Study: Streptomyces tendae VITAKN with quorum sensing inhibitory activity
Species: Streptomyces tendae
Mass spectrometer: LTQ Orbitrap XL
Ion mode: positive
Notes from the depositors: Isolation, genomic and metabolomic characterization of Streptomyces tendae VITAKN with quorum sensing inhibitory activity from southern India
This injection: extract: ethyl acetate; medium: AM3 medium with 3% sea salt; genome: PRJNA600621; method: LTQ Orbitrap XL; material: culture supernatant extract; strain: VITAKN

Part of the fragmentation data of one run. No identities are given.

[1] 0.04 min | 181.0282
{72.0106 / 11; 121.0070 / 18; 130.0146 / 7; 130.0357 / 9; 130.0437 / 17; 136.8940 / 7; 149.0021 / 100; 150.9634 / 9; 173.9912 / 7; 177.8231 / 7}

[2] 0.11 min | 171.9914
{70.0021 / 8; 79.0214 / 8; 84.9593 / 27; 125.9859 / 100; 130.0412 / 11; 130.0469 / 7; 130.0602 / 9; 130.0635 / 8; 136.1433 / 7; 159.1832 / 8}

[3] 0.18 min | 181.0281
{60.0588 / 6; 69.9627 / 6; 121.0073 / 12; 130.0459 / 13; 130.1267 / 7; 146.8307 / 6; 149.0022 / 100; 162.9367 / 7; 166.0012 / 6; 174.1144 / 6}

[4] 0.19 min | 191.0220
{76.9905 / 6; 80.8891 / 5; 129.9924 / 6; 130.0285 / 7; 130.0416 / 9; 145.0168 / 100; 153.0902 / 6; 163.1277 / 6; 172.9332 / 6; 173.0118 / 10}

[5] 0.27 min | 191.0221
{99.0977 / 6; 129.9856 / 7; 130.0386 / 9; 130.0417 / 8; 130.0443 / 8; 130.0574 / 6; 130.0596 / 8; 145.0168 / 100; 173.0117 / 12; 177.8218 / 9}

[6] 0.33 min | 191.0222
{71.9585 / 6; 72.0108 / 6; 77.8768 / 6; 129.9549 / 6; 130.0272 / 7; 139.9112 / 6; 145.0168 / 100; 173.0117 / 19; 177.8223 / 8; 191.0224 / 8}

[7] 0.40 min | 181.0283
{108.0897 / 6; 121.0073 / 14; 129.9727 / 7; 129.9982 / 7; 130.0376 / 8; 130.0439 / 6; 130.0602 / 7; 136.1453 / 8; 149.0022 / 100}

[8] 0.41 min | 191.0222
{56.9735 / 6; 100.8815 / 7; 104.0334 / 6; 130.0119 / 6; 130.0220 / 6; 130.0482 / 6; 130.0537 / 6; 145.0169 / 100; 173.0120 / 9; 191.0215 / 6}

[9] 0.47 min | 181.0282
{84.0631 / 8; 86.9513 / 7; 114.0184 / 7; 121.0071 / 13; 130.0341 / 9; 130.0489 / 8; 130.0516 / 9; 130.0583 / 7; 149.0022 / 100; 150.9633 / 11}

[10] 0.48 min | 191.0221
{85.8808 / 6; 130.0393 / 11; 130.0459 / 12; 130.0537 / 9; 130.0643 / 6; 145.0167 / 100; 147.8190 / 7; 168.9312 / 6; 173.0113 / 11}

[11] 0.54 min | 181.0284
{72.0106 / 9; 100.0755 / 8; 121.0071 / 19; 130.0536 / 9; 130.0584 / 12; 130.1572 / 8; 137.9281 / 8; 139.8837 / 9; 149.0022 / 100; 162.9364 / 11}

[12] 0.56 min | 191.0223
{129.9849 / 5; 130.0130 / 7; 130.0229 / 4; 130.0271 / 5; 130.0371 / 5; 130.0387 / 6; 130.0464 / 5; 145.0168 / 100; 169.1848 / 5; 173.0116 / 11}

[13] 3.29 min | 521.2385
{130.0151 / 3; 200.2271 / 11; 261.1229 / 100; 475.2390 / 14}

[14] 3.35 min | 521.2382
{200.2238 / 10; 261.1231 / 100; 475.2400 / 14}

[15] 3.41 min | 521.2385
{130.0188 / 3; 130.0296 / 4; 130.0409 / 3; 130.0712 / 3; 200.2242 / 12; 261.1230 / 100; 475.2394 / 15}

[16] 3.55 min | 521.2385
{130.0074 / 4; 200.2257 / 12; 261.1229 / 100; 475.2391 / 15}

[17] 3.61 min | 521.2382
{130.0453 / 5; 130.0496 / 3; 200.2245 / 12; 200.2296 / 3; 242.0283 / 4; 261.1229 / 100; 475.2392 / 14; 487.2871 / 3}

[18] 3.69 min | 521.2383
{130.0170 / 3; 130.0305 / 3; 130.0407 / 4; 130.0473 / 3; 177.8181 / 4; 200.2275 / 11; 242.0308 / 3; 261.1231 / 100; 475.2392 / 11}

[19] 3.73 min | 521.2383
{130.0096 / 3; 200.2269 / 12; 242.0305 / 5; 261.1231 / 100; 347.2601 / 3; 475.2391 / 14; 502.5432 / 3}

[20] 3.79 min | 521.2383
{130.0219 / 4; 130.0288 / 3; 200.2272 / 12; 217.8482 / 3; 242.0303 / 4; 261.1230 / 100; 295.1135 / 3; 301.2731 / 3; 475.2392 / 16}

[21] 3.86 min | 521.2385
{130.0135 / 4; 130.0226 / 3; 169.1245 / 3; 177.8176 / 4; 200.1447 / 3; 200.1646 / 3; 200.2262 / 13; 250.7877 / 4; 261.1230 / 100; 475.2393 / 15}

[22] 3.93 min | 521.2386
{130.0043 / 4; 130.0089 / 4; 130.0182 / 5; 130.0319 / 4; 163.0677 / 3; 200.2272 / 14; 261.1229 / 100; 284.1200 / 4; 294.7141 / 3; 475.2393 / 15}

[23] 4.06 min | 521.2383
{130.0109 / 6; 130.0312 / 4; 130.0368 / 8; 130.0467 / 4; 200.2275 / 14; 202.0735 / 4; 204.9528 / 4; 261.1230 / 100; 436.4355 / 4; 475.2391 / 22}

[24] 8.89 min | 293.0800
{209.0230 / 4; 237.0180 / 100; 247.0751 / 36; 255.0286 / 7; 265.0856 / 11}

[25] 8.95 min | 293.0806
{209.0231 / 5; 237.0180 / 100; 247.0751 / 35; 255.0286 / 8; 265.0857 / 11}

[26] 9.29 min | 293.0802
{209.0230 / 5; 237.0180 / 100; 247.0751 / 38; 255.0284 / 7; 265.0857 / 10}

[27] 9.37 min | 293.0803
{209.0230 / 5; 237.0179 / 100; 247.0749 / 37; 255.0284 / 7; 265.0855 / 11}

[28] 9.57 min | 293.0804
{209.0230 / 5; 237.0180 / 100; 247.0751 / 35; 255.0286 / 7; 265.0857 / 10}

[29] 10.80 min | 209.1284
{61.9329 / 4; 97.8585 / 5; 125.0706 / 100; 130.0053 / 5; 130.0110 / 5; 130.0436 / 5; 153.0655 / 17; 153.1382 / 6; 181.1332 / 13; 200.2360 / 19}

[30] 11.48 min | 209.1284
{125.0706 / 100; 129.9754 / 5; 130.0116 / 5; 130.0272 / 6; 153.0657 / 16; 153.1386 / 6; 176.8609 / 5; 176.8678 / 5; 181.1332 / 11; 200.2368 / 23}

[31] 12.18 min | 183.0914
{127.0862 / 9; 130.0463 / 3; 138.1273 / 100; 155.1539 / 93; 165.0906 / 5; 165.1019 / 9; 183.0913 / 18}

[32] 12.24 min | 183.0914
{127.0862 / 10; 129.9811 / 3; 130.0083 / 3; 130.0147 / 4; 138.1274 / 91; 155.1177 / 4; 155.1540 / 100; 165.0907 / 4; 165.1020 / 11; 183.0913 / 14}

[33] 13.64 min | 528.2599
{200.2391 / 11; 242.0256 / 3; 283.0749 / 54; 284.0777 / 9; 284.1388 / 100; 301.0856 / 6; 405.6669 / 6; 406.1684 / 5}

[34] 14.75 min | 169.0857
{70.0648 / 28; 95.0852 / 100; 123.0801 / 58; 124.1117 / 22; 141.0907 / 35; 141.1020 / 54; 141.1383 / 32; 152.0703 / 21; 154.0621 / 20; 169.0857 / 77}

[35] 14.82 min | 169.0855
{70.0648 / 23; 95.0852 / 100; 123.0801 / 47; 124.1117 / 18; 141.0906 / 27; 141.1019 / 44; 141.1382 / 21; 152.0703 / 17; 154.0621 / 20; 169.0856 / 72}

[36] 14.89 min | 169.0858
{70.0647 / 23; 95.0851 / 100; 123.0800 / 49; 124.1116 / 16; 141.0906 / 31; 141.1018 / 38; 141.1382 / 25; 152.0702 / 16; 154.0620 / 20; 169.0855 / 79}

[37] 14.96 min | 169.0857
{70.0648 / 18; 95.0853 / 100; 99.0438 / 17; 123.0802 / 61; 124.1119 / 18; 141.0908 / 34; 141.1021 / 36; 141.1384 / 18; 154.0623 / 21; 169.0858 / 87}

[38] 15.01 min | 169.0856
{70.0648 / 31; 95.0852 / 100; 123.0802 / 59; 124.1118 / 23; 141.0907 / 36; 141.1020 / 57; 141.1383 / 31; 152.0703 / 25; 154.0622 / 25; 169.0857 / 83}

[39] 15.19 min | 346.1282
{152.0703 / 21; 194.0808 / 100; 286.1071 / 12}

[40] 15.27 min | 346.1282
{152.0703 / 19; 194.0808 / 100; 286.1069 / 68}

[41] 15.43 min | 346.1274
{152.0701 / 12; 194.0806 / 51; 200.2416 / 3; 286.1067 / 100}

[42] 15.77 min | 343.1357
{130.0167 / 4; 200.2381 / 6; 200.2427 / 8; 200.2484 / 3; 242.0230 / 3; 279.0803 / 29; 283.1150 / 6; 297.0908 / 100; 324.1631 / 3; 325.0857 / 26}

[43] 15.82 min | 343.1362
{130.0223 / 4; 200.2406 / 9; 279.0798 / 23; 283.1145 / 5; 297.0903 / 100; 325.0852 / 23}

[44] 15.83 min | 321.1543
{129.9935 / 8; 130.0074 / 10; 130.0110 / 11; 130.0193 / 8; 169.0493 / 11; 187.0599 / 30; 200.2402 / 27; 229.0705 / 18; 247.0809 / 100; 254.0718 / 30}

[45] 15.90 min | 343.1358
{200.2411 / 6; 279.0799 / 27; 297.0905 / 100; 315.1007 / 3; 325.0853 / 25}

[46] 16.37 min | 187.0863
{119.0488 / 10; 127.0384 / 9; 130.0053 / 7; 136.1389 / 10; 145.0757 / 8; 146.0597 / 16; 159.0914 / 100; 160.0753 / 10; 169.0757 / 30; 187.0862 / 34}

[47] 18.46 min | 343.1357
{152.0702 / 13; 200.2428 / 11; 200.2464 / 24; 264.1129 / 20; 282.1236 / 17; 283.1151 / 18; 283.1914 / 19; 324.1339 / 100; 325.1062 / 11; 325.1373 / 36}

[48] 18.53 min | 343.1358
{152.0703 / 12; 153.0736 / 13; 191.1171 / 12; 200.2431 / 11; 200.2476 / 24; 241.0939 / 15; 260.0886 / 15; 324.1336 / 100; 325.1064 / 19; 325.1372 / 38}

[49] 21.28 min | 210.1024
{125.0707 / 72; 126.0741 / 52; 153.1020 / 99; 154.1055 / 24; 169.0759 / 45; 183.0915 / 82; 191.1541 / 81; 192.1576 / 32; 200.2364 / 20; 210.1024 / 100}

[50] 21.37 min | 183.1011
{109.1007 / 50; 113.0593 / 18; 137.0957 / 33; 138.1273 / 68; 155.0699 / 13; 155.1062 / 35; 155.1424 / 24; 155.1538 / 100; 165.1269 / 26; 168.0778 / 15}

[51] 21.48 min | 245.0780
{120.0804 / 96; 130.0112 / 3; 131.0488 / 4; 149.0169 / 6; 149.0210 / 4; 200.1069 / 7; 200.2375 / 11; 217.0468 / 5; 217.1332 / 100; 228.1012 / 4}

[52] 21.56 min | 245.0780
{120.0803 / 100; 130.0260 / 5; 130.0386 / 6; 149.0226 / 7; 177.0543 / 5; 200.2328 / 6; 200.2373 / 16; 217.0459 / 5; 217.1331 / 93; 227.2194 / 7}

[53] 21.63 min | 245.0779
{120.0804 / 100; 130.0335 / 6; 149.0166 / 5; 177.0543 / 5; 200.2392 / 18; 205.0257 / 16; 217.0466 / 8; 217.1332 / 92; 226.2165 / 5; 227.2195 / 7}

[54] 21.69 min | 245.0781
{120.0805 / 100; 149.0166 / 6; 167.9888 / 5; 200.2379 / 12; 205.0256 / 13; 217.0468 / 9; 217.1333 / 92; 227.2197 / 5; 228.1013 / 4; 230.1043 / 5}

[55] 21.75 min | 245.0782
{120.0804 / 100; 149.0169 / 7; 161.0707 / 5; 171.0051 / 5; 200.2403 / 10; 216.0889 / 10; 217.1332 / 95; 227.2198 / 5; 228.1015 / 5; 230.1044 / 8}

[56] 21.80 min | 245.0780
{120.0804 / 100; 149.0166 / 5; 161.0706 / 10; 171.0049 / 10; 200.1065 / 6; 200.2415 / 7; 216.0890 / 10; 217.0466 / 6; 217.1332 / 97; 230.1047 / 18}

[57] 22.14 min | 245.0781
{120.0804 / 98; 199.0602 / 10; 200.1069 / 5; 200.2449 / 9; 201.0757 / 5; 217.0708 / 5; 217.1332 / 100}

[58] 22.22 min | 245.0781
{91.0539 / 4; 120.0804 / 97; 131.0487 / 3; 199.0600 / 21; 200.1063 / 4; 200.2430 / 7; 201.0757 / 11; 217.0705 / 13; 217.1331 / 100}

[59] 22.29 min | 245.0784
{91.0540 / 4; 120.0804 / 100; 131.0488 / 3; 199.0600 / 19; 200.1066 / 4; 200.2411 / 8; 201.0758 / 14; 217.0704 / 13; 217.1331 / 86; 228.1011 / 3}

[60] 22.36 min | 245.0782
{91.0538 / 4; 120.0804 / 91; 199.0600 / 10; 200.1064 / 3; 200.2419 / 9; 201.0756 / 5; 217.0704 / 7; 217.1331 / 100; 228.1022 / 3}

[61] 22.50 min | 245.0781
{120.0803 / 98; 131.0488 / 5; 159.0800 / 13; 199.0595 / 4; 200.1066 / 7; 200.2429 / 9; 212.1065 / 17; 213.1098 / 5; 217.1330 / 100; 228.1012 / 4}

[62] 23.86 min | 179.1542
{112.0309 / 4; 122.0836 / 16; 123.0914 / 100; 130.0017 / 5; 130.0153 / 4; 130.0207 / 3; 137.1070 / 19; 151.0274 / 5; 161.1322 / 9; 179.1540 / 34}

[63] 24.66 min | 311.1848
{200.2517 / 5; 223.1003 / 3; 233.0845 / 13; 237.1118 / 35; 255.1224 / 37; 265.1107 / 7; 283.1212 / 4; 293.1743 / 100}

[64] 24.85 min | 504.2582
{152.0701 / 15; 194.0806 / 56; 200.2527 / 5; 209.1165 / 8; 237.1115 / 34; 255.1220 / 11; 293.1740 / 34; 311.1844 / 100; 444.2363 / 4}

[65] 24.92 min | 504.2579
{152.0703 / 15; 194.0809 / 55; 209.1169 / 10; 237.1118 / 36; 255.1224 / 14; 293.1743 / 36; 311.1849 / 100}

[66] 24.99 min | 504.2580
{152.0702 / 15; 194.0807 / 57; 209.1168 / 10; 237.1116 / 34; 255.1222 / 12; 293.1742 / 31; 311.1846 / 100}

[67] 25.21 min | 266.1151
{97.8535 / 4; 129.1605 / 4; 130.0309 / 5; 130.0326 / 6; 130.0462 / 7; 159.8091 / 5; 200.2506 / 18; 203.1618 / 4; 222.1248 / 100; 231.0447 / 4}

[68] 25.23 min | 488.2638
{152.0704 / 27; 194.0809 / 100; 428.2427 / 18}

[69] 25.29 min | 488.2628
{152.0703 / 27; 194.0808 / 100; 428.2425 / 19}

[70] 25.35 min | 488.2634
{152.0702 / 29; 194.0807 / 100; 428.2420 / 19}

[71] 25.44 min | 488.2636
{152.0702 / 28; 194.0808 / 100; 200.2484 / 4; 428.2422 / 18}

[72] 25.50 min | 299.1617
{130.0377 / 5; 187.0362 / 18; 200.2498 / 9; 243.0988 / 100; 271.1301 / 37; 271.1664 / 22}

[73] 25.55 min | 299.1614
{187.0363 / 16; 200.2508 / 7; 243.0989 / 100; 271.1302 / 34; 271.1666 / 16}

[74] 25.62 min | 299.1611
{130.0139 / 5; 130.0217 / 4; 187.0361 / 13; 198.1268 / 5; 200.1680 / 4; 200.2500 / 14; 243.0988 / 100; 271.1301 / 36; 271.1664 / 19; 281.1743 / 4}

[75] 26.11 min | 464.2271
{130.0032 / 3; 130.0138 / 3; 130.0210 / 4; 130.0279 / 3; 130.0357 / 4; 152.0703 / 30; 194.0808 / 100; 200.2457 / 12}

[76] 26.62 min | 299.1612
{129.9689 / 4; 151.8289 / 4; 187.0360 / 8; 200.2448 / 15; 220.0528 / 6; 228.0138 / 4; 240.2318 / 6; 243.0985 / 8; 271.1301 / 100; 271.1663 / 19}

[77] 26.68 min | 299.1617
{72.0066 / 7; 130.0139 / 8; 130.0348 / 6; 200.2417 / 8; 200.2454 / 22; 220.0520 / 16; 240.2318 / 7; 242.0219 / 7; 271.1299 / 100; 271.1661 / 28}

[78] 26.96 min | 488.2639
{152.0703 / 29; 194.0809 / 100; 200.2419 / 4; 212.0913 / 4; 239.1275 / 18; 372.1804 / 7; 428.2425 / 19; 432.2010 / 7}

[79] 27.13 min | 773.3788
{331.1300 / 52; 387.1926 / 100; 601.0624 / 11; 601.1313 / 18; 601.1760 / 15; 601.2020 / 22; 601.2335 / 11; 601.2682 / 23; 601.2997 / 18; 601.3423 / 16}

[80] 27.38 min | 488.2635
{152.0703 / 29; 194.0809 / 100; 200.2452 / 4; 372.1797 / 4; 428.2425 / 8; 445.2764 / 26; 446.2798 / 7}

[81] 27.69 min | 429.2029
{331.1299 / 19; 373.1405 / 100; 387.1925 / 34}

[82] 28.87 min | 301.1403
{129.9938 / 5; 130.0191 / 6; 130.0357 / 6; 149.0139 / 5; 171.0047 / 10; 200.1587 / 5; 200.2410 / 18; 240.2677 / 11; 241.2718 / 10; 245.0779 / 100}

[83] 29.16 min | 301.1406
{126.8591 / 6; 129.9903 / 6; 130.0214 / 8; 130.0285 / 8; 130.0382 / 7; 149.0117 / 6; 177.8134 / 8; 191.1588 / 6; 200.2449 / 27; 245.0781 / 100}

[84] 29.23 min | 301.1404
{80.9481 / 7; 130.0285 / 7; 130.0377 / 6; 149.1323 / 6; 199.0231 / 6; 200.2436 / 25; 242.0244 / 10; 242.7295 / 6; 245.0780 / 100; 256.1425 / 6}

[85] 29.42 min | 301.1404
{200.2469 / 22; 212.1194 / 11; 230.1298 / 39; 231.1013 / 40; 240.1141 / 49; 243.1013 / 28; 245.0782 / 32; 257.1533 / 22; 258.1248 / 100; 301.1429 / 49}

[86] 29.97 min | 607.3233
{200.2473 / 8; 315.1561 / 100; 601.0606 / 5; 601.1182 / 7; 601.1357 / 8; 601.1717 / 10; 601.1965 / 16; 601.2654 / 24; 601.3394 / 6; 601.3629 / 6}

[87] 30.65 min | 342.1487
{200.2512 / 4; 244.0754 / 8; 245.0832 / 18; 246.0911 / 39; 273.0781 / 29; 274.0862 / 10; 286.0860 / 4; 314.1536 / 100; 315.1570 / 13; 342.1486 / 10}

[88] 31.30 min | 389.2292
{169.0832 / 4; 200.2538 / 4; 243.1352 / 72; 259.0938 / 100; 299.1614 / 5; 301.1768 / 5; 315.1562 / 5; 316.1641 / 66}

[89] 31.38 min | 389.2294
{200.2551 / 11; 243.1350 / 70; 259.0934 / 100; 299.1617 / 4; 301.1769 / 5; 315.1561 / 4; 316.1638 / 70}

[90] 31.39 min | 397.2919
{130.0242 / 8; 152.1564 / 7; 200.2540 / 29; 234.2023 / 6; 242.0274 / 8; 271.1537 / 15; 313.1438 / 12; 351.1293 / 14; 379.1896 / 100; 390.0721 / 6}

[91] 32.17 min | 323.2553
{129.9989 / 4; 130.0260 / 4; 177.8142 / 4; 200.1705 / 3; 200.2521 / 11; 218.1727 / 3; 298.1225 / 3; 305.2321 / 100; 310.2624 / 3}

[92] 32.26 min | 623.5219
{305.2320 / 70; 323.2426 / 49; 601.0365 / 22; 601.0801 / 43; 601.1343 / 19; 601.1615 / 37; 601.1981 / 40; 601.2339 / 20; 601.3151 / 20; 605.4977 / 100}

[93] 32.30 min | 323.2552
{93.0743 / 6; 130.0059 / 7; 130.0222 / 8; 130.0319 / 6; 144.0598 / 6; 173.0253 / 6; 200.2534 / 25; 248.7265 / 6; 305.2321 / 100; 319.0720 / 6}

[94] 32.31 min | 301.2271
{120.0440 / 1; 144.0441 / 3; 160.0628 / 6; 161.0706 / 7; 173.0706 / 10; 187.0863 / 2; 189.1019 / 3; 203.1176 / 2; 258.2787 / 2; 301.2268 / 100}

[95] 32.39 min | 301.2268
{120.0440 / 2; 144.0440 / 4; 160.0628 / 8; 161.0706 / 9; 173.0706 / 15; 173.1321 / 2; 187.0862 / 3; 189.1019 / 4; 255.2102 / 2; 301.2268 / 100}

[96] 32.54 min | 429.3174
{129.9701 / 6; 129.9897 / 5; 130.0183 / 6; 130.0211 / 5; 130.0273 / 7; 200.2489 / 8; 200.2533 / 19; 261.1303 / 7; 397.1709 / 5; 429.3179 / 100}

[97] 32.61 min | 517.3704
{130.0027 / 6; 130.0137 / 7; 200.2509 / 10; 200.2552 / 13; 287.0857 / 4; 289.3079 / 5; 327.2106 / 4; 349.1823 / 9; 473.3446 / 11; 517.3699 / 100}

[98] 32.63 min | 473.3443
{130.0122 / 4; 130.0452 / 5; 177.8148 / 4; 200.1713 / 5; 200.2529 / 16; 240.2666 / 3; 242.0242 / 4; 296.2753 / 4; 428.1384 / 4; 473.3441 / 100}

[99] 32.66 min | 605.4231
{200.2556 / 8; 561.3967 / 6; 600.9734 / 5; 601.0390 / 11; 601.1054 / 11; 601.1429 / 16; 601.1794 / 12; 601.2117 / 18; 601.2559 / 10; 605.4225 / 100}

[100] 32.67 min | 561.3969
{144.1204 / 3; 168.1892 / 3; 177.8149 / 3; 200.2515 / 11; 402.7595 / 4; 411.2801 / 3; 517.3700 / 5; 520.1165 / 3; 543.3889 / 3; 561.3964 / 100}
